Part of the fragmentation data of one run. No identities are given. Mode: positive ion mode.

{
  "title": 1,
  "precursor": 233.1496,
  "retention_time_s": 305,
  "mass": [117.962, 133.000, 147.114, 175.117, 177.037, 191.144, 210.079, 217.127, 231.137, 233.151],
  "int": [12, 10, 12, 14, 10, 10, 5, 12, 12, 100]
}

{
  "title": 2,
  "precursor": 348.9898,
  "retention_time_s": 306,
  "mass": [116.951, 121.078, 182.792, 219.052, 237.144, 244.150, 247.113, 255.108, 261.148, 264.908, 265.132, 272.979, 273.004, 279.144, 286.989, 308.122, 313.031, 344.014, 347.170, 347.225, 347.277, 348.990],
  "int": [21, 27, 20, 20, 16, 17, 19, 20, 22, 19, 18, 18, 19, 21, 15, 28, 25, 20, 24, 100, 17, 95]
}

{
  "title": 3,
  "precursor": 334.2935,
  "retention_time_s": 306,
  "mass": [79.920, 80.941, 134.887, 134.963, 190.100, 209.123, 212.750, 226.895, 246.035, 247.197, 250.248, 254.993, 255.213, 277.040, 280.256, 306.247, 311.182, 314.268, 316.284, 318.268, 319.192, 334.293],
  "int": [14, 12, 15, 10, 9, 11, 13, 11, 13, 11, 11, 15, 20, 10, 11, 11, 16, 10, 34, 13, 11, 100]
}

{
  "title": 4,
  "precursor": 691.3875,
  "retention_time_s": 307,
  "mass": [160.994, 196.065, 227.189, 247.104, 265.113, 311.283, 319.170, 366.142, 366.298, 377.215, 381.244, 401.187, 475.284, 521.303, 527.268, 559.801, 625.346, 670.411, 689.352, 689.393, 689.807, 691.385],
  "int": [10, 7, 8, 8, 8, 10, 8, 10, 8, 8, 8, 7, 7, 8, 7, 9, 7, 8, 13, 9, 8, 100]
}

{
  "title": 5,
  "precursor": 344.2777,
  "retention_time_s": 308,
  "mass": [90.876, 91.009, 116.066, 128.865, 164.028, 183.177, 201.181, 218.246, 223.978, 240.225, 250.995, 267.952, 271.102, 285.207, 286.208, 287.196, 294.356, 305.176, 325.251, 327.304, 339.400, 344.280],
  "int": [11, 5, 5, 5, 7, 5, 5, 6, 5, 8, 5, 5, 9, 14, 6, 8, 8, 5, 6, 6, 6, 100]
}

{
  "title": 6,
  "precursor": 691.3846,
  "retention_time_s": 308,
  "mass": [121.100, 171.136, 218.087, 223.008, 233.849, 251.210, 347.185, 359.179, 365.145, 385.275, 437.189, 437.222, 440.245, 484.264, 547.281, 562.635, 586.149, 593.385, 610.347, 689.350, 689.413, 691.388],
  "int": [11, 12, 13, 11, 17, 12, 11, 12, 17, 12, 12, 11, 13, 11, 11, 11, 12, 12, 11, 14, 22, 100]
}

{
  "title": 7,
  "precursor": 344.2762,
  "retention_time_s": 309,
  "mass": [121.102, 183.172, 222.228, 240.226, 242.260, 250.258, 259.123, 285.204, 287.199, 299.170, 309.923, 342.303],
  "int": [54, 77, 11, 65, 100, 70, 75, 63, 93, 42, 67, 46]
}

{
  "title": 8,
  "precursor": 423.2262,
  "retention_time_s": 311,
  "mass": [128.120, 171.139, 211.762, 227.090, 233.156, 246.147, 285.182, 286.198, 287.155, 290.907, 313.195, 339.716, 351.198, 353.286, 377.200, 385.240, 395.222, 407.326, 420.735, 421.256, 421.292, 423.228],
  "int": [19, 13, 11, 11, 13, 16, 11, 18, 14, 13, 15, 10, 12, 14, 17, 11, 15, 11, 17, 15, 17, 100]
}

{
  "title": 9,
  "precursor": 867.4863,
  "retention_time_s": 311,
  "mass": [137.096, 185.098, 287.206, 375.243, 377.223, 387.227, 404.247, 416.248, 444.255, 531.271, 550.213, 576.275, 591.211, 591.288, 593.313, 677.382, 687.651, 742.160, 756.122, 827.350, 841.469, 867.494],
  "int": [16, 13, 10, 10, 11, 16, 12, 13, 10, 12, 10, 11, 12, 10, 12, 11, 12, 11, 13, 10, 11, 100]
}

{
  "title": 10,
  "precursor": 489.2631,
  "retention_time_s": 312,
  "mass": [171.139, 203.114, 214.172, 221.075, 225.163, 263.120, 273.108, 310.715, 343.261, 367.678, 423.245, 425.253, 429.149, 430.688, 459.280, 462.283, 478.761, 486.772, 487.259, 487.303, 487.418, 489.267],
  "int": [11, 10, 12, 11, 10, 12, 8, 9, 10, 11, 9, 9, 9, 9, 8, 9, 12, 11, 8, 22, 8, 100]
}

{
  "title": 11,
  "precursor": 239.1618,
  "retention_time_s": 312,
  "mass": [91.051, 119.111, 139.110, 139.138, 173.021, 175.117, 197.016, 197.198, 201.190, 219.220, 223.169, 228.105, 237.143, 239.164],
  "int": [15, 11, 12, 7, 12, 11, 9, 12, 12, 13, 16, 14, 13, 100]
}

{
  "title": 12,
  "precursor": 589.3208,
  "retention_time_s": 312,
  "mass": [124.959, 125.098, 226.949, 233.146, 245.146, 318.169, 346.184, 373.198, 383.214, 383.250, 389.184, 397.201, 397.239, 401.221, 402.213, 503.356, 533.293, 535.283, 553.295, 553.308, 554.312, 571.312],
  "int": [34, 85, 32, 36, 30, 41, 39, 31, 100, 33, 61, 37, 33, 40, 33, 40, 36, 31, 64, 66, 39, 55]
}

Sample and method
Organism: Homo sapiens
Mass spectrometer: maXis
Preparation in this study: Skin swabs extracted in 50% ethanol, analysed by LC-MS/MS on a Bruker maXis qTOF.
This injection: time: day 5; material: facial skin swab
Study: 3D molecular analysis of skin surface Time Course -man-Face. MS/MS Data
